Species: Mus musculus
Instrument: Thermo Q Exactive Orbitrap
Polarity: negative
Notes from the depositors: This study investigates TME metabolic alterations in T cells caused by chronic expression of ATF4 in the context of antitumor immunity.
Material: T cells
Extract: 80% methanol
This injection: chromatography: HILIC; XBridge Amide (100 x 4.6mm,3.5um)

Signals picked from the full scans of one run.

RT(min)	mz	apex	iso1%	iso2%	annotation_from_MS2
12.17	140.843	1.3e6	-	-
12.17	291.007	1.2e6	-	-
12.20	127.001	5.3e6	4	-
12.20	124.002	1.4e6	-	-
12.20	362.982	6.8e5	-	-
12.20	140.998	5.9e5	-	-
12.22	141.004	5.5e5	-	-
12.25	127.997	1.3e6	-	-
12.28	212.090	2.9e6	-	-
12.28	141.062	1.3e6	-	-
12.28	294.094	8.6e5	-	-
12.28	223.031	7.3e5	-	-
12.28	172.031	5.8e5	-	-
12.33	60.017	2.3e6	-	-
12.33	698.003	5.7e5	15	-
12.36	492.990	9.9e5	-	-
12.39	141.028	5.7e5	-	-
12.44	427.019	2.0e6	-	-
12.44	141.036	6.7e5	-	-
12.44	141.029	5.8e5	-	-
12.47	306.026	6.6e6	21	3
12.47	141.011	3.1e6	-	-
12.47	345.016	2.9e6	10	-
12.47	716.046	1.6e6	-	-
12.47	209.004	1.2e6	-	-
12.47	509.021	9.9e5	18	-
12.47	410.988	9.9e5	13	-
12.47	373.011	7.2e5	-	-
12.47	141.026	7.2e5	-	-
12.50	198.075	1.6e6	-	-
12.50	739.003	1.4e6	-	-
12.50	141.063	1.4e6	-	-
12.52	141.024	1.2e6	-	-
12.52	756.045	6.6e5	58	-
12.58	141.005	5.5e5	-	-
12.61	141.023	3.0e6	-	-
12.61	223.011	5.3e5	-	-
12.61	140.999	5.1e5	-	-
12.63	656.999	1.6e6	17	-
12.63	141.061	1.1e6	-	-
12.63	768.026	7.9e5	-	-
12.63	141.037	6.2e5	-	-
12.66	615.998	7.1e5	-	-
12.69	141.017	4.3e8	4	-
12.69	574.995	1.6e6	-	-
12.69	821.007	1.5e6	-	-
12.69	417.037	8.0e5	-	-
12.69	223.008	6.9e5	-	-
12.69	305.005	5.8e5	-	-
12.71	223.020	1.1e8	6	1
12.71	305.023	7.9e7	-	-
12.71	387.026	4.9e7	10	2
12.71	469.029	3.0e7	12	3
12.71	551.031	2.0e7	16	4
12.71	633.038	1.2e7	16	5
12.71	715.042	7.9e6	-	-
12.71	797.046	3.4e6	22	6
12.71	141.193	2.6e6	4	-
12.71	140.840	1.6e6	-	-
12.71	686.022	1.1e6	42	-
12.71	645.018	9.1e5	14	-
12.71	727.023	8.2e5	-	-
12.71	838.050	7.5e5	-	-
12.71	553.011	6.9e5	21	-
12.71	61.228	6.7e5	-	-
12.71	809.027	6.3e5	-	-
12.71	141.030	5.7e5	-	-
12.74	141.012	3.2e6	-	-
12.74	141.022	2.5e6	-	-
12.74	879.051	1.1e6	28	-
12.74	604.015	6.8e5	21	-
12.74	223.030	6.5e5	-	-
12.74	305.041	5.1e5	-	-
12.80	263.012	3.7e6	-	-
12.80	141.012	2.8e6	-	-
12.80	181.009	2.5e6	-	-
12.80	141.061	1.1e6	-	-
12.82	141.012	1.8e6	-	-
12.85	60.017	2.5e6	-	-
12.85	179.038	1.4e6	-	-
12.85	151.061	6.2e5	-	-
12.88	89.025	3.6e7	-	-
12.88	99.006	1.1e6	-	-
12.93	527.970	1.2e6	12	4
12.93	426.022	6.9e5	-	-
12.93	252.490	5.6e5	-	-
12.96	60.017	2.4e6	-	-
12.99	61.018	9.4e5	-	-
13.02	505.988	2.8e6	11	4
13.10	89.025	4.8e7	0	1
13.10	60.017	2.2e6	1	-
13.16	60.017	2.4e6	1	-
13.27	89.025	4.6e7	0	-
13.33	130.087	6.1e7	0	-
13.33	89.025	4.9e7	0	-
13.33	145.098	1.1e6	-	-	C6H13N2O2-
13.35	116.072	2.0e7	-	-
13.41	88.041	1.2e6	14	-	C3H6NO2-
13.41	61.018	1.0e6	-	-
13.55	482.961	1.5e6	12	4
13.55	402.995	5.3e5	9	-
13.61	89.025	4.5e7	0	-
13.61	611.148	1.1e6	26	10
13.61	191.020	8.1e5	8	-	Citric acid, C6H8O7 [M-H]-
13.63	96.970	1.5e6	-	-
13.63	305.069	9.9e5	22	-
13.72	88.041	1.1e6	-	-
13.78	60.017	2.1e6	-	-
13.80	130.092	5.1e5	-	-
13.83	60.017	2.2e6	-	-
13.89	75.009	7.7e5	-	-
13.97	89.025	4.9e7	-	-
14.00	87.009	6.5e5	-	-
14.03	88.041	1.1e6	-	-
14.06	89.025	5.4e7	0	-
14.06	119.035	1.1e7	-	-
14.06	130.083	5.2e5	-	-
14.09	96.970	1.5e6	-	-
14.09	75.009	8.3e5	-	-
14.17	60.017	2.1e6	-	-
14.31	116.072	2.0e7	0	-
14.34	87.009	7.2e5	-	-
14.37	156.991	4.0e6	-	-
14.37	142.051	6.7e5	-	-
14.40	96.970	1.6e6	-	-
14.45	61.018	9.4e5	-	-
14.45	75.009	8.4e5	-	-
14.51	88.041	1.1e6	-	-
14.54	89.025	5.1e7	-	-
14.54	60.017	2.2e6	-	-
14.59	96.970	1.5e6	-	-
14.79	89.025	5.8e7	-	-
14.79	116.072	2.0e7	-	-
14.79	88.041	1.2e6	-	-
14.79	87.009	7.4e5	-	-
14.79	92.035	5.6e5	-	-
14.88	60.017	2.0e6	-	-
14.96	60.017	2.2e6	-	-
14.96	90.028	1.8e6	-	-
15.05	96.970	1.5e6	-	-
15.10	117.075	1.1e6	-	-
15.13	131.091	4.0e6	-	-
15.19	75.009	9.1e5	2	-
15.19	87.009	7.7e5	-	-
15.22	89.025	5.7e7	3	-
15.24	60.017	2.2e6	-	-
15.27	75.009	9.1e5	-	-
15.39	89.025	5.7e7	-	-
15.44	88.041	1.1e6	-	-	C3H6NO2-
15.47	96.970	1.5e6	-	-
15.53	89.025	5.6e7	-	-
15.55	119.035	1.0e7	4	-
15.55	92.035	5.3e5	-	-
15.64	89.025	5.9e7	-	-
15.64	121.029	2.4e6	-	-
15.64	60.017	2.2e6	-	-
15.64	75.009	9.8e5	-	-
15.72	116.072	1.9e7	-	-
15.78	96.970	1.3e6	-	-
15.86	61.018	1.0e6	-	-
15.95	87.009	7.5e5	-	-
15.95	92.035	5.7e5	-	-
15.98	96.970	1.3e6	-	-
16.06	60.017	2.3e6	-	-
16.09	122.025	1.8e6	-	-	C6H4NO2-
16.09	87.009	8.4e5	-	-
16.15	116.072	2.0e7	-	-
16.17	89.025	5.6e7	-	-
16.17	88.041	1.1e6	-	-
16.20	96.970	1.3e6	-	-
16.23	89.025	5.9e7	-	-
16.23	92.035	5.7e5	-	-
16.34	60.017	2.0e6	1	-
16.37	96.970	1.3e6	-	-
16.40	89.025	6.0e7	3	-
16.43	60.017	2.2e6	-	-
16.45	130.087	6.0e7	0	-	C6H12NO2-
16.57	141.017	7.1e6	-	-
16.57	115.040	6.6e5	-	-	C5H7O3-
16.60	116.072	2.0e7	-	-
16.62	96.970	1.4e6	-	-
16.65	89.025	6.2e7	-	-
16.71	60.017	2.2e6	-	-
16.71	117.019	6.2e5	-	-	C4H5O4-
16.74	96.970	1.5e6	-	-
16.82	92.035	5.9e5	-	-
16.85	61.018	9.0e5	-	-
16.88	60.017	2.0e6	2	-
16.88	144.067	5.8e5	-	-
16.93	116.072	2.0e7	-	-
16.93	119.035	1.0e7	-	-
16.96	90.028	2.2e6	-	-
16.96	148.044	1.1e6	-	-
16.96	75.009	9.8e5	-	-
16.96	173.104	9.1e5	-	-	C6H14N4O2 [M-H]-
16.99	89.025	6.5e7	0	-
16.99	122.025	1.9e6	-	-	C6H4NO2-
17.07	103.040	9.0e5	-	-	C4H7O3-
17.10	88.041	1.1e6	-	-
17.13	89.025	6.3e7	-	-
17.16	61.018	8.5e5	-	-
17.24	60.017	2.1e6	-	-
17.24	75.009	8.9e5	-	-
17.24	92.035	5.7e5	-	-
17.27	141.017	5.8e6	-	-
17.30	122.025	1.9e6	-	-	C6H4NO2-
17.33	60.017	2.0e6	-	-
17.36	61.018	9.7e5	-	-
17.38	60.017	2.0e6	-	-
17.44	61.018	9.6e5	-	-
17.44	87.009	9.1e5	4	-
17.47	60.017	2.1e6	-	-
17.50	141.017	5.4e6	-	-
17.53	89.025	6.3e7	-	-
17.55	75.009	9.5e5	-	-
17.55	92.035	6.0e5	-	-
17.55	89.022	5.0e5	-	-
17.61	96.970	1.3e6	-	-
17.75	96.970	1.3e6	-	-
17.78	89.025	6.7e7	-	-
17.78	116.072	1.9e7	0	-
17.78	60.017	2.1e6	-	-
17.78	88.041	1.1e6	-	-
17.78	61.018	9.1e5	-	-
17.81	92.035	6.5e5	-	-
17.92	96.970	1.4e6	-	-
17.98	92.035	5.9e5	-	-
18.01	116.072	1.8e7	-	-
18.09	61.018	8.3e5	-	-
18.12	90.028	2.2e6	-	-
18.12	75.009	9.4e5	-	-
18.18	92.035	6.5e5	-	-
18.20	96.970	1.3e6	-	-
18.26	115.040	7.7e5	-	-	C5H7O3-
18.32	60.017	2.2e6	-	-
18.35	89.025	6.6e7	-	-
18.35	61.018	9.6e5	-	-
18.43	96.970	1.4e6	-	-
18.51	116.072	1.8e7	-	-	C5H10NO2-
18.57	89.025	6.5e7	0	-
18.60	60.017	1.9e6	-	-
18.63	141.017	5.0e6	-	-
18.63	96.970	1.4e6	-	-
18.71	60.017	1.9e6	-	-
18.74	116.072	1.7e7	-	-	C5H10NO2-
18.77	96.970	1.4e6	-	-
18.88	89.025	6.8e7	-	-
18.88	60.017	2.1e6	1	-
18.88	122.025	2.1e6	-	-	C6H4NO2-
19.00	131.091	3.0e6	-	-
19.00	121.029	2.7e6	-	-
19.00	60.017	2.0e6	-	-
19.00	89.113	5.3e5	-	-
19.14	75.009	9.3e5	-	-
19.14	92.035	7.4e5	-	-
19.14	89.022	6.1e5	-	-
19.19	89.025	7.0e7	3	-
19.19	87.009	1.0e6	-	-
19.25	103.040	1.0e6	-	-	C4H7O3-
19.31	60.017	1.8e6	-	-
19.34	96.970	1.5e6	-	-
19.36	89.025	6.6e7	-	-
19.36	115.040	9.9e5	-	-	C5H7O3-
19.39	92.035	6.1e5	-	-
19.42	60.017	1.9e6	1	-
19.54	96.970	1.4e6	-	-
19.59	75.009	8.5e5	-	-
19.59	117.056	6.7e5	-	-
19.59	92.035	6.2e5	-	-
19.62	103.040	1.1e6	-	-	C4H7O3-
19.71	88.041	6.3e5	-	-
19.71	120.038	5.1e5	-	-
19.73	60.017	1.9e6	-	-
19.73	92.035	6.9e5	-	-
19.76	89.025	6.5e7	-	-
19.76	122.025	1.9e6	-	-	C6H4NO2-
19.76	96.970	1.5e6	-	-
19.82	75.009	8.3e5	-	-
19.91	89.025	6.1e7	-	-
19.93	115.040	1.0e6	5	-	C5H7O3-
19.96	119.035	1.3e7	-	-
19.96	60.017	1.9e6	-	-
20.13	92.035	6.1e5	-	-
20.16	121.029	2.4e6	-	-
20.16	103.040	1.0e6	-	-	C4H7O3-
20.19	89.025	6.2e7	-	-
20.19	191.020	7.6e6	6	1	Citric acid, C6H8O7 [M-H]-
20.19	87.009	9.2e5	-	-
20.25	129.056	1.3e7	-	-
20.25	131.071	1.1e7	-	-
20.25	115.040	9.8e5	-	-	C5H7O3-
20.33	96.970	3.0e6	-	-
20.33	201.025	6.3e5	-	-
20.39	89.022	5.4e5	-	-
20.48	60.017	1.5e6	-	-
20.48	130.059	8.2e5	-	-
20.59	131.091	1.3e6	-	-
20.62	89.025	5.0e7	-	-
20.62	60.017	1.5e6	-	-
20.62	115.040	9.3e5	-	-	C5H7O3-
20.62	132.075	6.6e5	-	-
20.71	155.002	1.6e6	-	-
20.82	60.017	1.6e6	1	-
20.91	96.970	1.3e6	-	-
20.97	89.025	4.2e7	-	-
21.00	60.017	1.5e6	-	-
21.00	115.040	8.1e5	-	-	C5H7O3-
21.09	60.017	1.5e6	1	-
21.09	131.091	8.3e5	-	-
21.17	89.025	3.4e7	0	-
21.20	141.017	2.3e6	-	-
21.20	60.017	1.5e6	1	-
21.23	89.025	3.9e7	-	-
21.23	122.025	1.2e6	-	-	C6H4NO2-
21.32	131.091	8.8e5	-	-
21.35	60.017	1.5e6	-	-
21.41	89.025	3.8e7	-	-
21.46	141.017	2.6e6	-	-
21.55	60.017	1.4e6	-	-
21.67	60.017	1.5e6	-	-
21.67	115.040	7.7e5	-	-	C5H7O3-
21.70	131.091	6.3e5	-	-
21.73	96.970	1.2e6	-	-
21.76	89.025	3.1e7	-	-
21.78	122.025	1.0e6	-	-	C6H4NO2-
21.87	60.017	1.3e6	1	-
21.87	131.091	5.3e5	-	-
21.93	122.025	9.8e5	-	-	C6H4NO2-
22.08	89.025	3.0e7	-	-
22.08	115.040	6.2e5	-	-	C5H7O3-
22.17	131.091	5.4e5	-	-
22.23	131.091	5.6e5	-	-
22.32	60.017	1.5e6	1	-
22.32	131.091	5.6e5	-	-
22.34	141.017	2.3e6	-	-
22.34	96.970	1.1e6	-	-
22.58	141.017	2.5e6	-	-
22.61	89.025	2.6e7	-	-
22.67	89.025	2.2e7	-	-
22.73	60.017	1.4e6	-	-
22.76	96.970	1.0e6	-	-
22.91	89.025	1.9e7	0	-
22.94	96.970	1.1e6	-	-
22.94	122.025	7.5e5	-	-
22.97	89.025	2.3e7	0	-
22.97	121.029	1.8e6	-	-
23.06	122.025	7.0e5	-	-
23.09	60.017	1.3e6	-	-
23.15	89.025	2.0e7	0	-
23.18	60.017	1.3e6	-	-
23.21	96.970	1.0e6	-	-
23.29	89.025	2.1e7	-	-
23.38	122.025	7.1e5	-	-
23.41	60.017	1.4e6	-	-
23.53	96.970	1.1e6	-	-
23.59	60.017	1.3e6	-	-
23.65	89.025	1.6e7	-	-
23.65	60.017	1.3e6	-	-
23.71	122.025	5.9e5	-	-
23.86	120.038	7.6e5	-	-
23.89	121.029	1.5e6	-	-
23.92	116.072	2.8e6	-	-
23.95	89.025	1.5e7	-	-
23.95	122.025	5.2e5	-	-
23.98	60.017	1.3e6	-	-
24.04	96.970	1.1e6	-	-
24.10	155.002	2.2e6	-	-
24.13	89.025	1.6e7	-	-
24.19	96.970	1.2e6	-	-
24.19	122.025	5.3e5	-	-
24.22	61.018	6.3e5	-	-
24.49	141.017	2.0e6	-	-
24.55	121.029	1.6e6	-	-
24.58	116.072	3.0e6	-	-
24.58	155.002	2.8e6	-	-
24.58	128.035	1.3e6	-	-
24.58	96.970	1.2e6	-	-
24.58	120.038	1.0e6	-	-
24.67	141.017	1.4e6	-	-
24.73	122.025	5.8e5	-	-
24.79	60.017	2.1e6	-	-
24.82	89.025	1.9e7	-	-
